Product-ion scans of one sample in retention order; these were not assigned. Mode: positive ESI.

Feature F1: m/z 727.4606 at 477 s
131.081|5;184.073|27;213.166|5;219.098|5;255.121|4;301.138|3;331.183|5;337.102|5;349.174|6;365.143|4;386.190|5;443.214|5;447.205|6;451.323|5;527.844|4;570.773|5;571.781|6;573.304|5;583.504|5;585.805|4;630.357|6;637.839|5;669.386|5;696.000|5;723.509|5;724.525|3;725.545|6;727.459|100

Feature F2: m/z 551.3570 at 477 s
104.115|5;143.122|5;147.048|5;171.066|5;184.069|12;184.106|4;186.089|4;215.085|4;264.046|4;275.157|4;277.213|4;279.035|6;287.141|6;295.270|4;297.167|5;301.143|26;302.135|7;309.273|5;315.203|4;332.143|5;356.154|5;357.194|5;409.784|5;412.739|12;413.239|7;413.336|7;424.237|5;441.251|4;465.244|6;509.266|5;548.341|6;548.385|8;549.327|10;549.375|6;549.811|5;551.357|100

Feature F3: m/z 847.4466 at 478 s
145.101|6;161.097|3;184.075|5;206.120|6;223.001|5;248.098|5;269.116|5;273.181|4;339.288|5;413.183|3;471.282|5;501.237|6;514.350|5;530.356|5;597.303|6;599.310|6;600.334|4;601.339|4;638.363|3;643.403|4;666.388|7;670.868|4;685.342|7;685.900|5;687.375|14;688.381|7;689.370|4;713.410|5;714.392|4;741.398|6;743.407|5;807.997|11;808.992|3;844.910|4;845.425|86;847.442|100

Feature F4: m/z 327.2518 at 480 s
109.102|8;110.970|8;113.098|9;127.111|8;135.038|6;193.997|9;252.835|8;268.004|8;278.152|8;285.277|10;289.215|8;300.140|9;302.204|8;307.300|7;310.305|9;320.243|8;323.222|8;325.167|8;325.232|11;325.273|5;327.250|100

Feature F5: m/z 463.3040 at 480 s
125.059|5;146.899|5;156.076|3;186.082|3;199.086|6;209.190|12;231.170|4;245.116|4;311.155|5;319.674|4;377.193|4;378.189|5;386.312|5;415.226|3;420.195|5;423.288|3;461.273|7;461.396|6;463.303|100

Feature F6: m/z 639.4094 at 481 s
147.083|2;184.073|4;200.099|2;217.096|2;227.077|3;259.113|2;263.120|3;274.150|3;288.150|2;301.140|2;333.169|3;343.224|2;356.248|3;359.234|2;363.228|5;365.133|6;365.217|3;366.139|3;367.230|2;379.209|2;381.278|2;391.227|2;395.213|3;402.778|3;415.241|2;425.219|2;432.200|2;433.160|2;499.287|2;535.450|2;561.208|2;626.282|2;629.338|4;636.401|2;636.450|3;639.408|100

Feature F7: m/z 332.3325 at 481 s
91.055|8;124.086|6;149.062|11;207.105|6;240.268|26;304.267|5;312.085|8;330.246|11;330.280|7;330.340|8;332.328|100

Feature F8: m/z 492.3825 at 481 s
104.108|71;125.001|10;150.069|44;163.119|15;166.061|13;168.078|77;184.076|49;187.074|11;209.188|26;211.115|16;254.232|12;263.196|12;265.229|15;281.178|13;283.224|100;284.227|12;287.202|16;293.173|25;322.153|12;331.275|10;353.311|15;361.177|12;378.259|15;389.748|16;395.200|11;449.224|10;473.257|21;489.319|13;490.809|12;492.379|95

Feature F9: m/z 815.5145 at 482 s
121.101|6;168.071|6;173.131|7;184.076|19;185.079|6;230.126|7;257.151|7;389.209|5;412.223|7;425.240|11;500.200|5;549.302|5;571.277|5;573.312|9;574.311|8;617.313|6;619.308|5;638.396|8;665.428|5;684.353|5;685.366|7;811.540|6;813.469|5;813.517|7;813.918|6;815.510|100

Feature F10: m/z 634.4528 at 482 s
99.047|10;121.060|13;133.088|25;147.083|16;165.093|12;184.072|41;189.125|13;209.201|11;210.192|16;219.137|28;247.213|32;291.235|11;301.139|11;321.195|11;331.693|16;333.162|21;337.103|42;353.204|15;365.137|19;373.283|16;377.229|14;491.279|21;531.287|12;573.325|14;617.425|25;618.430|18;634.451|100

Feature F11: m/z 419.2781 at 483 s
95.083|4;111.082|3;113.096|7;125.097|4;133.088|5;149.026|4;159.122|3;166.063|3;167.140|4;177.063|6;209.189|82;210.193|19;211.116|4;211.197|3;230.108|5;293.132|6;294.143|4;313.661|5;417.762|3;419.277|100

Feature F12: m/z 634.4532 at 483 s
103.058|21;107.047|19;133.090|13;184.072|25;247.216|23;258.860|19;279.098|23;291.239|20;301.147|18;321.237|31;333.167|17;335.253|13;337.111|24;365.141|14;365.187|29;391.741|22;395.207|14;395.701|13;431.198|13;478.238|25;573.289|15;617.419|47;634.452|100

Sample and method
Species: Tunicata
Acquired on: Bruker Maxis qTOF
Preparation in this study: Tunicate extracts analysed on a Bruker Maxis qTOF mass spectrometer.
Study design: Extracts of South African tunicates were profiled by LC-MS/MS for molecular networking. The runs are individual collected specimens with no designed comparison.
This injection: method: Bruker Maxis qTOF; material: tunicate extract; setting: South Africa marine collection
Title: South African Tunicate Collection
